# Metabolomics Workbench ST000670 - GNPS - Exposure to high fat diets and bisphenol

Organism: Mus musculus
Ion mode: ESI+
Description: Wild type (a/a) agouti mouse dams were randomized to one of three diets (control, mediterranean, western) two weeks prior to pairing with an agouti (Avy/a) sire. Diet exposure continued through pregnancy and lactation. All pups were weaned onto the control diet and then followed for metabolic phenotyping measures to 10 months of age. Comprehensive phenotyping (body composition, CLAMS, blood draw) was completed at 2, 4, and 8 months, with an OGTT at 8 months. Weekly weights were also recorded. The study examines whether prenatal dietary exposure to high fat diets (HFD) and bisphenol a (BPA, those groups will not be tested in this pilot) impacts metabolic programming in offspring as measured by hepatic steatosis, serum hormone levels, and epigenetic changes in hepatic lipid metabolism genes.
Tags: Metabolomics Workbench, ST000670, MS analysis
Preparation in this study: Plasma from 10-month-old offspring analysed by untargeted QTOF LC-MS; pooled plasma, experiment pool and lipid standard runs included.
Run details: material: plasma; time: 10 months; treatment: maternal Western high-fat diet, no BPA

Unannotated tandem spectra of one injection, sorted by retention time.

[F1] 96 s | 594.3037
strong (>30%): 570.353 594.307
medium (5-30%): 184.072 478.259 534.283 552.344
weak (<5%): 104.107 124.999 387.287 419.182 437.195 449.195 475.213 493.262 535.267 592.455

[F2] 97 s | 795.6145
strong (>30%): 496.339 621.396 795.622
medium (5-30%): 184.073 594.305
weak (<5%): 478.254 478.326 518.308 534.289 570.354

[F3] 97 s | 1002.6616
strong (>30%): 496.339 991.671
medium (5-30%): 478.329 518.320 992.675 1002.659
weak (<5%): 184.073 497.341 510.352 599.437

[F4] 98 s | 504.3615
strong (>30%): 363.289 486.298 502.344
medium (5-30%): 135.127 216.065 332.297 443.272 444.284 501.353 501.385 502.291 502.328
weak (<5%): 62.061 289.250 361.269 407.335 443.306 445.277

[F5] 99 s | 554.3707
strong (>30%): 496.339
medium (5-30%): 184.072 478.328 523.357
weak (<5%): 104.106 185.075 505.348

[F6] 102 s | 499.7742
strong (>30%): 184.072 185.075 186.077 478.328 481.339
medium (5-30%): 104.107 105.110 124.998 187.080 419.253 436.172 461.182 478.221 478.287 479.332 496.338 497.343
weak (<5%): 497.762

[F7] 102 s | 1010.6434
strong (>30%): 499.348 1010.648
medium (5-30%): 496.335 500.352 510.354 534.295 926.519 991.669
weak (<5%): 104.108 184.072 185.077 186.077 481.338 518.320 762.985 811.482 927.507 992.672

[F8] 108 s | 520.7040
strong (>30%): 184.073 429.319
medium (5-30%): 104.107 502.329
weak (<5%): 86.096 124.999 401.200 461.250 475.211 478.324 485.266 496.341 504.343 518.331

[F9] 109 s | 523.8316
strong (>30%): 184.073 505.348
medium (5-30%): 104.107 124.999 185.076 506.351
weak (<5%): 60.082 86.097 105.111 186.077 258.109 340.292 429.319 446.274 520.339 521.689

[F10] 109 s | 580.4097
strong (>30%): 522.355
medium (5-30%): 184.073 504.344 560.310 580.408
weak (<5%): 104.107 501.237

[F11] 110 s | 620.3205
strong (>30%): 522.353 620.322
medium (5-30%): 184.072 504.273 504.341 560.301
weak (<5%): 104.107 339.220 445.204 475.210 501.227 580.357 580.411

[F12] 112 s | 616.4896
strong (>30%): 557.162 616.489
medium (5-30%): 133.085 415.254 416.257 417.260 469.291 498.150 528.364
weak (<5%): 134.089 177.111 528.323 557.284 558.164 599.461 614.213
